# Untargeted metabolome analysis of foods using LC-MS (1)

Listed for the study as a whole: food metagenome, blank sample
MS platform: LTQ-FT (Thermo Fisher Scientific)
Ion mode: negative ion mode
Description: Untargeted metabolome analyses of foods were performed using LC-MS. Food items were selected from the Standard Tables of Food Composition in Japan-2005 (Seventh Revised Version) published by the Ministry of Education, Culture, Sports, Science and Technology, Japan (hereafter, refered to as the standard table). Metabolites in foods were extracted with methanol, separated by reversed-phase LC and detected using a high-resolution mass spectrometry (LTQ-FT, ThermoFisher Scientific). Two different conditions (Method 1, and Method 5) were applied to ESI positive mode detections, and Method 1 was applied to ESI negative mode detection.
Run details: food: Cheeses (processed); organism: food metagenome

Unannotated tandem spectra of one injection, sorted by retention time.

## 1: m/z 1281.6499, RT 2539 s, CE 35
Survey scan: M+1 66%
893.556 -> 327
1132.539 -> 456
1150.635 -> 506
1152.576 -> 381
1221.654 -> 869
1239.651 -> 1142
1246.604 -> 722
1263.647 -> 9999
1264.726 -> 557

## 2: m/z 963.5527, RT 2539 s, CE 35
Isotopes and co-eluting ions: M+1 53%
875.631 -> 1289
919.555 -> 9999
944.433 -> 534

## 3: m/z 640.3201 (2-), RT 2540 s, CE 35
369.206 -> 954
566.126 -> 370
575.094 -> 1229
610.322 -> 772
610.967 -> 584
619.330 -> 845
622.863 -> 879
623.532 -> 504
631.602 -> 9999
875.513 -> 493
893.570 -> 1369
894.586 -> 607

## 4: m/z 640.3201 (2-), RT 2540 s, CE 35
369.221 -> 1043
575.022 -> 1205
610.294 -> 650
611.149 -> 418
619.678 -> 1026
623.053 -> 1003
631.632 -> 9999
632.451 -> 924
875.486 -> 436
893.466 -> 1116
894.468 -> 537

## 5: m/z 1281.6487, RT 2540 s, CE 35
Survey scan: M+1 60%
893.583 -> 315
1132.508 -> 468
1150.692 -> 450
1152.658 -> 311
1221.726 -> 855
1239.592 -> 1091
1245.729 -> 310
1246.683 -> 897
1263.628 -> 9999
1264.705 -> 550

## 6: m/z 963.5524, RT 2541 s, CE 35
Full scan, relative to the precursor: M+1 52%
875.573 -> 1255
919.529 -> 9999
944.447 -> 520
945.459 -> 323

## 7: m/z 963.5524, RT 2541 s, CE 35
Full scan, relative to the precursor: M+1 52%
875.617 -> 1041
876.697 -> 624
919.602 -> 9999
920.529 -> 4729

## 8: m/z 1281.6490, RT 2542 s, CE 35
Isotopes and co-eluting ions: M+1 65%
893.562 -> 324
1132.524 -> 424
1150.628 -> 626
1152.600 -> 373
1221.719 -> 809
1239.606 -> 1047
1245.733 -> 369
1246.612 -> 891
1263.635 -> 9999
1264.656 -> 677

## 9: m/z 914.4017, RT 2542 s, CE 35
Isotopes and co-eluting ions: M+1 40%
544.332 -> 456
611.481 -> 413
641.513 -> 1332
705.510 -> 1090
722.428 -> 407
740.461 -> 5668
767.481 -> 332
785.476 -> 338
810.441 -> 3547
816.376 -> 421
834.431 -> 9999
852.524 -> 1947
878.444 -> 629
896.346 -> 9525

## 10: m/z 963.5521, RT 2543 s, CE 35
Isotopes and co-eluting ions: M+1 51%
875.692 -> 1239
919.539 -> 9999
944.348 -> 380

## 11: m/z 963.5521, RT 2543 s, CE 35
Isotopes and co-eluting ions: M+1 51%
875.636 -> 1055
876.622 -> 583
919.600 -> 9999
920.534 -> 4265

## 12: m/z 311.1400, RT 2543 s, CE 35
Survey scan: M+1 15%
102.942 -> 414
146.882 -> 6049
162.973 -> 4160
164.081 -> 6777
175.034 -> 9999
250.209 -> 1194
267.241 -> 2116

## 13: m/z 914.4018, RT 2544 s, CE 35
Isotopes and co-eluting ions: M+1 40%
544.456 -> 653
641.467 -> 1515
687.399 -> 379
705.560 -> 831
722.440 -> 364
740.456 -> 5331
782.559 -> 368
785.564 -> 410
810.479 -> 3903
816.463 -> 468
834.431 -> 9999
852.459 -> 1817
878.488 -> 530
896.341 -> 9359

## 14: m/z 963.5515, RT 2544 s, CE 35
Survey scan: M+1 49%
875.609 -> 945
876.677 -> 628
919.595 -> 9999
920.556 -> 5478

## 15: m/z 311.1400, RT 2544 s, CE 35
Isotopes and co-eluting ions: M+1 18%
103.045 -> 434
146.141 -> 426
146.963 -> 5610
163.028 -> 4233
164.035 -> 6752
175.080 -> 9999
250.166 -> 1618
267.190 -> 2154

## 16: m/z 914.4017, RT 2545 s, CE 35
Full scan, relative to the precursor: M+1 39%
544.415 -> 642
641.430 -> 1312
681.523 -> 304
705.439 -> 891
740.471 -> 5029
767.293 -> 367
782.517 -> 333
785.542 -> 301
810.558 -> 3112
816.446 -> 480
834.382 -> 9999
852.430 -> 1784
878.451 -> 674
896.363 -> 8720

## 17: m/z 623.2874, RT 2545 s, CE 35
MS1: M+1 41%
311.273 -> 9999
353.328 -> 447
411.385 -> 768
578.478 -> 346
600.608 -> 609
604.494 -> 1280
605.413 -> 1136
613.729 -> 362

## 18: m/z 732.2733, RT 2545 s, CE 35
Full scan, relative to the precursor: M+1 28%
374.328 -> 316
375.308 -> 444
487.318 -> 692
558.323 -> 2345
628.410 -> 1116
634.281 -> 559
652.340 -> 9999
670.441 -> 518
713.807 -> 3484
714.423 -> 6015

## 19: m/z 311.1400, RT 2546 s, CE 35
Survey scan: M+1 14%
103.035 -> 437
146.131 -> 629
146.974 -> 5742
162.996 -> 3813
164.036 -> 6005
175.113 -> 9999
250.224 -> 1473
267.138 -> 1570

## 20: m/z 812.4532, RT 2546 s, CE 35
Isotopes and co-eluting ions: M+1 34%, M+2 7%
323.274 -> 817
340.264 -> 990
468.306 -> 9999
471.427 -> 1100
486.376 -> 925
566.391 -> 460
568.417 -> 314
583.424 -> 476
681.591 -> 448
776.384 -> 554
777.551 -> 366
793.389 -> 1839
794.487 -> 2700
795.435 -> 2990

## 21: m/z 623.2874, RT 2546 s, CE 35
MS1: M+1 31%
311.245 -> 9999
600.865 -> 319
604.615 -> 452
605.429 -> 817

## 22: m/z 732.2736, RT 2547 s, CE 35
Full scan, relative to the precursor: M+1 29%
487.363 -> 810
521.401 -> 332
523.249 -> 346
558.332 -> 2912
628.400 -> 1461
634.368 -> 846
651.848 -> 954
652.458 -> 9999
670.282 -> 655
696.321 -> 520
713.580 -> 1925
714.304 -> 8178

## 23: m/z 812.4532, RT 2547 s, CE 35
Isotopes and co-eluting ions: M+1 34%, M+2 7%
323.242 -> 870
340.333 -> 1212
468.307 -> 9999
469.315 -> 2196
471.293 -> 1044
486.357 -> 982
566.289 -> 582
568.383 -> 326
583.357 -> 508
637.458 -> 325
681.346 -> 527
794.445 -> 1955
795.457 -> 3347
796.539 -> 835

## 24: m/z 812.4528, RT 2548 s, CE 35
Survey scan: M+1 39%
323.295 -> 1244
337.336 -> 343
340.308 -> 1128
468.294 -> 9999
471.438 -> 1290
486.396 -> 902
566.350 -> 464
583.399 -> 586
681.297 -> 684
776.419 -> 384
777.573 -> 375
793.497 -> 1030
794.441 -> 2118
795.486 -> 2771

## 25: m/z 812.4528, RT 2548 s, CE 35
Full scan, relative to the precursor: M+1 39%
323.313 -> 820
340.205 -> 1014
468.351 -> 9999
469.337 -> 1705
471.382 -> 1001
486.348 -> 753
566.402 -> 530
583.423 -> 410
637.472 -> 327
681.425 -> 787
777.570 -> 302
794.496 -> 1946
795.413 -> 3208
796.433 -> 939

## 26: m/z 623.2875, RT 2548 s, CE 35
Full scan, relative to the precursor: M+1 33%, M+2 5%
311.200 -> 9999
415.355 -> 401
477.371 -> 439
480.192 -> 518
508.536 -> 468
529.030 -> 586
533.137 -> 2312
535.909 -> 777
577.962 -> 605
588.370 -> 644
600.935 -> 544
604.453 -> 2834
605.438 -> 2529
613.856 -> 613

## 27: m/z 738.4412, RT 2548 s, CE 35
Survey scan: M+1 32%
650.600 -> 449
694.414 -> 9999

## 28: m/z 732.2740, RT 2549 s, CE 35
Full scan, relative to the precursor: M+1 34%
487.418 -> 659
523.314 -> 398
558.327 -> 2968
628.441 -> 1512
634.293 -> 624
652.335 -> 9999
670.455 -> 535
696.211 -> 347
713.591 -> 1201
714.305 -> 7660

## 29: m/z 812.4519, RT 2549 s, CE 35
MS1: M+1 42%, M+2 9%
323.220 -> 1087
340.262 -> 1105
468.346 -> 9999
471.398 -> 1157
486.446 -> 829
566.411 -> 542
583.322 -> 386
637.479 -> 415
681.398 -> 665
793.515 -> 534
794.593 -> 2367
795.427 -> 2412

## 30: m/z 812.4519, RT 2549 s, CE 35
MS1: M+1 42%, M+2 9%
323.314 -> 872
340.285 -> 956
468.340 -> 9999
469.458 -> 1738
471.328 -> 1056
472.332 -> 342
486.414 -> 926
566.309 -> 523
583.435 -> 339
681.394 -> 569
794.554 -> 1953
795.450 -> 2844
796.519 -> 951

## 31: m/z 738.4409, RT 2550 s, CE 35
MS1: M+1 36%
650.499 -> 538
694.435 -> 9999

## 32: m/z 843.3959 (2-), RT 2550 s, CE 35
790.807 -> 556
797.401 -> 486
799.643 -> 2805
806.682 -> 883
812.734 -> 2103
819.680 -> 896
821.648 -> 9999
825.743 -> 390
828.641 -> 1108

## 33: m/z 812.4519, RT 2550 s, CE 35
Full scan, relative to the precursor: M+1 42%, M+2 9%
323.261 -> 878
340.306 -> 858
341.345 -> 806
468.330 -> 6894
469.330 -> 9999
470.389 -> 1727
471.342 -> 884
472.441 -> 1040
486.264 -> 692
487.418 -> 723
682.360 -> 684
795.413 -> 2644
796.434 -> 4780
797.439 -> 1118

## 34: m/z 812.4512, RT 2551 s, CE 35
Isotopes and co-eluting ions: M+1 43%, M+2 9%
323.170 -> 1531
324.240 -> 737
340.282 -> 968
341.289 -> 983
468.356 -> 7802
469.374 -> 9999
470.422 -> 1714
471.415 -> 829
472.380 -> 975
487.356 -> 1058
682.493 -> 762
795.472 -> 2739
796.459 -> 6132
797.388 -> 1111

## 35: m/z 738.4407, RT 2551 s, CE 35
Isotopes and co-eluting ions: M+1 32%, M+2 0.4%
650.521 -> 507
694.426 -> 9999

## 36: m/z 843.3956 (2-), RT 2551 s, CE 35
596.284 -> 324
784.638 -> 356
790.758 -> 629
797.630 -> 946
799.628 -> 2583
806.701 -> 1091
812.710 -> 2353
819.573 -> 792
821.663 -> 9999
825.583 -> 581
828.405 -> 862

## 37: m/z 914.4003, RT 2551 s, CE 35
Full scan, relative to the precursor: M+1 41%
544.386 -> 744
641.485 -> 1115
705.536 -> 797
740.535 -> 5493
741.514 -> 1998
810.526 -> 3689
811.622 -> 1277
834.465 -> 8798
835.493 -> 4890
852.481 -> 1691
853.472 -> 940
878.394 -> 696
896.386 -> 9999
897.455 -> 3930

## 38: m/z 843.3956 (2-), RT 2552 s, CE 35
790.607 -> 352
797.722 -> 948
799.408 -> 1478
800.112 -> 1348
806.607 -> 899
812.776 -> 2031
813.568 -> 537
819.350 -> 441
820.056 -> 416
821.675 -> 9999
822.559 -> 994
825.546 -> 526
826.511 -> 323
828.721 -> 1532

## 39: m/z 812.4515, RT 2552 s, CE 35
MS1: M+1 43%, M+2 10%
323.163 -> 889
324.229 -> 765
340.242 -> 958
468.306 -> 6337
469.313 -> 9999
470.331 -> 1383
471.361 -> 817
472.409 -> 1468
486.356 -> 674
487.317 -> 823
682.410 -> 759
795.466 -> 3049
796.436 -> 4882
797.500 -> 1435

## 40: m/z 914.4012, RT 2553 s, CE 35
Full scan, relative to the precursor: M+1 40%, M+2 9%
544.386 -> 798
641.451 -> 1432
705.450 -> 801
740.468 -> 5746
741.499 -> 2119
810.456 -> 3606
811.458 -> 1531
834.486 -> 9218
835.454 -> 4455
852.438 -> 1970
853.480 -> 1016
878.397 -> 629
896.377 -> 9999
897.455 -> 4282

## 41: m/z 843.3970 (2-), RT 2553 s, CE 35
635.359 -> 303
797.559 -> 926
799.647 -> 2335
806.601 -> 955
812.646 -> 1684
819.585 -> 935
821.548 -> 9999
825.419 -> 348
828.443 -> 962
829.094 -> 360

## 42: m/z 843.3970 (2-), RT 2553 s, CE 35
596.344 -> 376
635.660 -> 630
657.594 -> 346
790.692 -> 347
797.760 -> 1319
799.738 -> 3235
806.692 -> 1544
812.797 -> 2734
813.549 -> 543
819.709 -> 1288
821.455 -> 9999
822.139 -> 6991
825.655 -> 1021
828.641 -> 1870

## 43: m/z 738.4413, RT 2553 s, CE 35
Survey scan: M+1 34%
651.475 -> 446
694.548 -> 6362
695.445 -> 9999

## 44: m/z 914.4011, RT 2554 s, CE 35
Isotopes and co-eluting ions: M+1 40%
544.467 -> 660
641.475 -> 1144
705.446 -> 676
740.494 -> 4855
741.499 -> 1886
810.468 -> 3115
811.536 -> 1443
834.467 -> 8695
835.464 -> 4453
852.480 -> 1915
853.442 -> 798
878.358 -> 514
896.396 -> 9999
897.370 -> 4091

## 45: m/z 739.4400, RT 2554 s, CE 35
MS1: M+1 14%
651.567 -> 728
694.480 -> 2673
695.445 -> 9999

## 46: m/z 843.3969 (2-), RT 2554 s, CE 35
657.597 -> 343
790.779 -> 419
797.416 -> 593
798.123 -> 518
799.711 -> 2192
806.686 -> 956
812.707 -> 2049
813.564 -> 426
819.579 -> 698
821.683 -> 9999
825.624 -> 602
828.701 -> 1233

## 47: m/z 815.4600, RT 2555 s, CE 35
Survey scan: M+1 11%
323.135 -> 815
324.193 -> 882
325.283 -> 906
340.358 -> 1146
468.352 -> 4821
469.346 -> 9560
470.293 -> 9999
471.312 -> 3349
472.355 -> 938
488.314 -> 749
683.406 -> 788
796.415 -> 2993
797.457 -> 6752
798.533 -> 3401

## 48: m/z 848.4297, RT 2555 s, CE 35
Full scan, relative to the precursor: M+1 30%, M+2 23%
565.505 -> 645
612.485 -> 2719
623.063 -> 622
720.567 -> 804
799.571 -> 2165
800.191 -> 1396
803.757 -> 7201
804.716 -> 1066
808.674 -> 3025
818.557 -> 2119
825.595 -> 829
829.345 -> 4194
830.531 -> 9999
831.265 -> 2146

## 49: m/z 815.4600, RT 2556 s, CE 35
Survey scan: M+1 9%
340.228 -> 1038
341.286 -> 880
468.326 -> 4585
469.327 -> 8310
470.287 -> 9999
471.443 -> 1827
472.414 -> 1055
473.365 -> 818
488.389 -> 958
568.372 -> 825
683.512 -> 1012
796.502 -> 3735
797.431 -> 7070
798.482 -> 1470

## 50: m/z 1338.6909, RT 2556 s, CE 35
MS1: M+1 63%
517.352 -> 518
761.481 -> 992
925.600 -> 413
943.508 -> 1094
955.503 -> 1000
956.519 -> 464
973.487 -> 893
1176.604 -> 835
1193.582 -> 4804
1205.650 -> 5649
1206.682 -> 3125
1223.609 -> 9999
1308.748 -> 679
1320.564 -> 6630

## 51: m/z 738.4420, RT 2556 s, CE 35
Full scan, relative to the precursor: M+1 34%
651.041 -> 326
651.745 -> 374
694.715 -> 2512
695.424 -> 9999

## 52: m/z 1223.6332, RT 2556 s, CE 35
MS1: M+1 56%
582.411 -> 624
679.459 -> 1691
752.591 -> 1153
793.523 -> 709
810.436 -> 8027
828.450 -> 677
849.476 -> 4541
995.491 -> 962
1053.559 -> 560
1092.520 -> 6591
1188.545 -> 843
1189.671 -> 541
1205.617 -> 4304
1206.681 -> 9999

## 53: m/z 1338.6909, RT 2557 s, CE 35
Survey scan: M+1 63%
761.484 -> 1003
943.444 -> 854
955.519 -> 793
973.580 -> 1119
1176.670 -> 873
1193.614 -> 4580
1194.676 -> 2206
1205.672 -> 4941
1206.635 -> 5312
1207.665 -> 1467
1223.605 -> 9999
1224.702 -> 4238
1320.560 -> 6991
1321.578 -> 3816

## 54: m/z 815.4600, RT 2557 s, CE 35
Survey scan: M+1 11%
324.228 -> 917
340.279 -> 965
341.309 -> 1059
468.325 -> 6157
469.309 -> 9853
470.300 -> 9999
471.310 -> 1870
472.391 -> 1240
473.421 -> 928
488.367 -> 1175
683.453 -> 1294
796.426 -> 4899
797.441 -> 8022
798.388 -> 956

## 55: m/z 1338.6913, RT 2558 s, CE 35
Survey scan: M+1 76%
761.550 -> 975
876.495 -> 448
943.455 -> 876
955.588 -> 1022
973.649 -> 975
1068.601 -> 369
1086.683 -> 334
1176.609 -> 957
1193.670 -> 4995
1205.635 -> 5707
1206.578 -> 3029
1223.616 -> 9999
1308.618 -> 684
1320.538 -> 6943

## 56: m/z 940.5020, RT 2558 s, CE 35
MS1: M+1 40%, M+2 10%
328.136 -> 327
593.456 -> 334
651.437 -> 471
669.391 -> 2971
726.459 -> 2690
744.521 -> 9999
904.367 -> 385
910.765 -> 325
922.537 -> 7275

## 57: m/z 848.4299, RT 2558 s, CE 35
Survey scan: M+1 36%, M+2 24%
496.352 -> 724
566.669 -> 1888
612.449 -> 1546
719.151 -> 1002
733.326 -> 899
768.488 -> 1158
795.974 -> 1174
799.775 -> 2132
803.542 -> 2607
804.473 -> 2127
808.709 -> 7065
829.391 -> 1963
830.436 -> 9999
832.798 -> 1224

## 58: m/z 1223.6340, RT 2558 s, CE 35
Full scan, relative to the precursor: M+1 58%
582.439 -> 842
679.325 -> 1789
752.544 -> 1033
793.507 -> 655
810.443 -> 7294
828.433 -> 467
849.503 -> 4780
995.584 -> 1040
1053.531 -> 449
1092.534 -> 6142
1188.517 -> 503
1189.596 -> 449
1205.588 -> 3776
1206.555 -> 9999

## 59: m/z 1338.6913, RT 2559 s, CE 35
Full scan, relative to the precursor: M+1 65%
517.450 -> 403
761.520 -> 846
876.486 -> 388
943.511 -> 948
955.513 -> 1149
956.596 -> 654
973.613 -> 1037
1176.683 -> 768
1193.601 -> 4794
1205.593 -> 5522
1206.651 -> 2881
1223.604 -> 9999
1308.653 -> 493
1320.651 -> 7387

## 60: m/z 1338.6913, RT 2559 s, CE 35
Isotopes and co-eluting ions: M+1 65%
761.473 -> 933
943.473 -> 706
955.588 -> 801
973.557 -> 876
1176.701 -> 721
1193.602 -> 4343
1194.721 -> 1998
1205.647 -> 5039
1206.664 -> 5678
1207.699 -> 1023
1223.644 -> 9999
1224.697 -> 3974
1320.595 -> 7143
1321.588 -> 3447

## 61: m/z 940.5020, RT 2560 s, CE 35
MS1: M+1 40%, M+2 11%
651.372 -> 665
669.442 -> 3154
726.427 -> 2595
744.452 -> 9999
904.596 -> 311
922.489 -> 6991

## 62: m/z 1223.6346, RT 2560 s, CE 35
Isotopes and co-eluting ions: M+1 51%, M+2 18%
436.259 -> 449
582.490 -> 675
679.370 -> 2087
752.560 -> 1191
793.495 -> 1136
810.457 -> 7377
828.522 -> 445
849.507 -> 4836
995.490 -> 1221
1092.603 -> 6127
1188.559 -> 537
1189.602 -> 433
1205.543 -> 3503
1206.580 -> 9999

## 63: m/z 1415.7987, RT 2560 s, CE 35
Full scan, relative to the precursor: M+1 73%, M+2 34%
1327.729 -> 2157
1371.689 -> 9999

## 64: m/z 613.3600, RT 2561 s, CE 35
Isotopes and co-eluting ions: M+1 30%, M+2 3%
240.049 -> 306
258.103 -> 433
354.276 -> 806
371.247 -> 381
482.274 -> 415
577.560 -> 386
595.396 -> 9999

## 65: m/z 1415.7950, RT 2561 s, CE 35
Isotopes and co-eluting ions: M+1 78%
1327.729 -> 2009
1371.729 -> 9999

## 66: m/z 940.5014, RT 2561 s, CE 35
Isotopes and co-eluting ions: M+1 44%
651.426 -> 580
669.385 -> 2951
726.421 -> 2605
744.453 -> 9999
922.451 -> 7245

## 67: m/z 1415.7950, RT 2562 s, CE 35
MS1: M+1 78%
1327.722 -> 1743
1328.712 -> 640
1371.733 -> 9999
1372.713 -> 2398

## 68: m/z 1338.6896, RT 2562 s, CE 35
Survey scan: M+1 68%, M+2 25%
761.517 -> 1075
943.504 -> 987
955.501 -> 931
973.515 -> 1103
1176.666 -> 859
1193.629 -> 4606
1194.663 -> 1637
1205.662 -> 5493
1206.625 -> 4885
1207.661 -> 1145
1223.606 -> 9999
1224.712 -> 3620
1320.561 -> 7416
1321.661 -> 3801

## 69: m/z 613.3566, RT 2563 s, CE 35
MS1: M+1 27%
354.247 -> 612
482.349 -> 466
577.447 -> 565
595.421 -> 9999

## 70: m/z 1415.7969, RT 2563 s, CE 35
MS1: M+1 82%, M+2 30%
1327.828 -> 2110
1371.696 -> 9999

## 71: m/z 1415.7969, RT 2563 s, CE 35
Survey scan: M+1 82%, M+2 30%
1327.707 -> 1783
1328.731 -> 377
1371.714 -> 9999
1372.703 -> 1631

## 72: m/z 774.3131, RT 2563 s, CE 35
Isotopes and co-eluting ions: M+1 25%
654.451 -> 497
684.445 -> 2073
694.381 -> 1716
714.560 -> 468
720.460 -> 401
738.493 -> 536
756.380 -> 9999

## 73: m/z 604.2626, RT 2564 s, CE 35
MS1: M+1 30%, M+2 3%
240.186 -> 344
291.115 -> 483
312.296 -> 435
362.300 -> 3413
475.335 -> 461
542.425 -> 395
586.285 -> 9999
595.066 -> 332

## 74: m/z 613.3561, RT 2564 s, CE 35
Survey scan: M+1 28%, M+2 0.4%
354.281 -> 650
482.384 -> 478
577.472 -> 632
595.400 -> 9999

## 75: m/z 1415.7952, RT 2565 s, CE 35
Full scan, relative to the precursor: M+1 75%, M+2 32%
1327.717 -> 1882
1328.807 -> 1087
1371.742 -> 9999
1372.700 -> 5253

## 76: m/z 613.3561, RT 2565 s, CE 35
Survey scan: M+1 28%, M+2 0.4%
354.335 -> 641
482.322 -> 426
577.471 -> 592
595.436 -> 9999
596.428 -> 2878

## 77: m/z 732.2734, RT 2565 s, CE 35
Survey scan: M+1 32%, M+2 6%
487.324 -> 928
523.336 -> 364
558.402 -> 6298
559.464 -> 1675
628.403 -> 3408
629.417 -> 856
634.292 -> 460
652.346 -> 9999
653.323 -> 4565
670.340 -> 972
696.243 -> 384
714.265 -> 9843
715.289 -> 2951

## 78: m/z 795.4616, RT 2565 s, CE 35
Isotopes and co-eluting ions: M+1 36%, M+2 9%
241.180 -> 474
308.285 -> 692
340.227 -> 9999
358.277 -> 516
453.384 -> 2075
454.436 -> 496
553.456 -> 384
582.506 -> 820
583.467 -> 4111
620.496 -> 879
664.421 -> 1588
733.486 -> 574
777.414 -> 2384
778.553 -> 439

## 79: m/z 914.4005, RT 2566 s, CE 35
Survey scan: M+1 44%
641.417 -> 1227
705.527 -> 988
740.539 -> 2373
767.431 -> 334
782.598 -> 740
810.558 -> 1055
816.523 -> 395
834.388 -> 9999
852.466 -> 1221
854.291 -> 311
878.382 -> 545
896.345 -> 8119

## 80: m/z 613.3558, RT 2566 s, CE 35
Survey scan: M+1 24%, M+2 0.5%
258.207 -> 328
354.325 -> 679
482.337 -> 468
577.484 -> 500
595.405 -> 9999
596.422 -> 3227

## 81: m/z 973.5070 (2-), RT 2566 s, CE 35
635.581 -> 2372
711.504 -> 2040
795.308 -> 4912
796.158 -> 1881
843.492 -> 7089
844.204 -> 7221
899.810 -> 2456
955.877 -> 4536
956.651 -> 4643
1217.563 -> 2372
1590.848 -> 1929
1669.799 -> 2644
1687.835 -> 9999
1688.806 -> 7333

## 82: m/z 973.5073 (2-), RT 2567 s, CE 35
402.368 -> 1947
667.490 -> 6825
751.587 -> 2719
794.510 -> 9999
795.904 -> 1974
796.608 -> 1918
844.407 -> 6259
845.072 -> 3178
900.540 -> 2422
956.802 -> 4580
957.650 -> 1991
1688.900 -> 2602
1689.884 -> 5961
1690.973 -> 2529

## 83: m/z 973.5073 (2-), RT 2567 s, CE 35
635.641 -> 1518
794.944 -> 1764
795.652 -> 3051
843.656 -> 8280
899.579 -> 1719
955.925 -> 5556
956.616 -> 1471
1011.498 -> 1573
1217.578 -> 2663
1590.755 -> 2029
1669.733 -> 2776
1670.725 -> 2066
1687.799 -> 9999
1688.865 -> 4223

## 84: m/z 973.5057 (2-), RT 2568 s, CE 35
635.499 -> 1566
795.636 -> 4001
843.734 -> 9999
900.180 -> 1477
956.358 -> 4711
1011.541 -> 1316
1217.586 -> 2102
1218.675 -> 1382
1590.827 -> 1467
1669.692 -> 1771
1670.734 -> 2225
1687.774 -> 7182
1688.824 -> 7421
1689.941 -> 2251

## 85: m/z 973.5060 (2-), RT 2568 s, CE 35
635.481 -> 2817
711.466 -> 1749
795.083 -> 2278
795.695 -> 1432
843.684 -> 9218
899.632 -> 1797
955.529 -> 1219
956.291 -> 4650
1011.539 -> 1839
1217.616 -> 2754
1590.763 -> 1396
1669.824 -> 2551
1687.828 -> 9999
1688.839 -> 3996

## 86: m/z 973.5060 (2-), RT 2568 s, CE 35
635.481 -> 1316
795.307 -> 2893
796.066 -> 1806
843.815 -> 9999
844.683 -> 1711
900.253 -> 1510
956.256 -> 4628
1217.699 -> 1361
1218.676 -> 1727
1669.763 -> 1535
1670.778 -> 1568
1687.755 -> 5615
1688.826 -> 6454
1689.811 -> 2790

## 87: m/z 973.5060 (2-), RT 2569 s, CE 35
635.881 -> 2065
667.503 -> 4287
736.542 -> 1645
751.522 -> 1629
794.481 -> 8637
795.926 -> 3886
844.495 -> 9999
845.246 -> 4265
956.916 -> 5507
957.656 -> 2199
1671.723 -> 2793
1688.806 -> 2259
1689.824 -> 9848
1690.778 -> 3945

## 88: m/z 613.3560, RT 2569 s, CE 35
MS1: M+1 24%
354.359 -> 694
482.384 -> 554
577.496 -> 609
595.414 -> 9999
596.417 -> 3083

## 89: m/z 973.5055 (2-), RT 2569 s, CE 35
635.688 -> 2324
795.326 -> 2876
843.707 -> 9999
899.728 -> 2029
956.003 -> 4306
956.761 -> 1902
1011.571 -> 1638
1217.590 -> 1952
1591.852 -> 1284
1669.766 -> 2524
1670.726 -> 1918
1687.892 -> 7265
1688.859 -> 6108
1689.830 -> 1540

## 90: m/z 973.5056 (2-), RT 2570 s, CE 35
635.545 -> 1824
711.450 -> 2025
795.277 -> 4606
843.605 -> 9984
899.470 -> 1717
956.174 -> 5156
1011.534 -> 1389
1217.556 -> 3225
1218.690 -> 1083
1590.767 -> 2163
1669.744 -> 2502
1670.815 -> 1695
1687.766 -> 9999
1688.839 -> 6010

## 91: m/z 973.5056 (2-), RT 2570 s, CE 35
795.366 -> 2959
815.274 -> 1362
843.758 -> 9999
844.529 -> 1830
899.703 -> 1490
955.850 -> 3037
956.771 -> 3076
1217.707 -> 1778
1590.839 -> 1730
1669.756 -> 1410
1670.758 -> 1605
1687.836 -> 6611
1688.874 -> 6533
1689.827 -> 2927
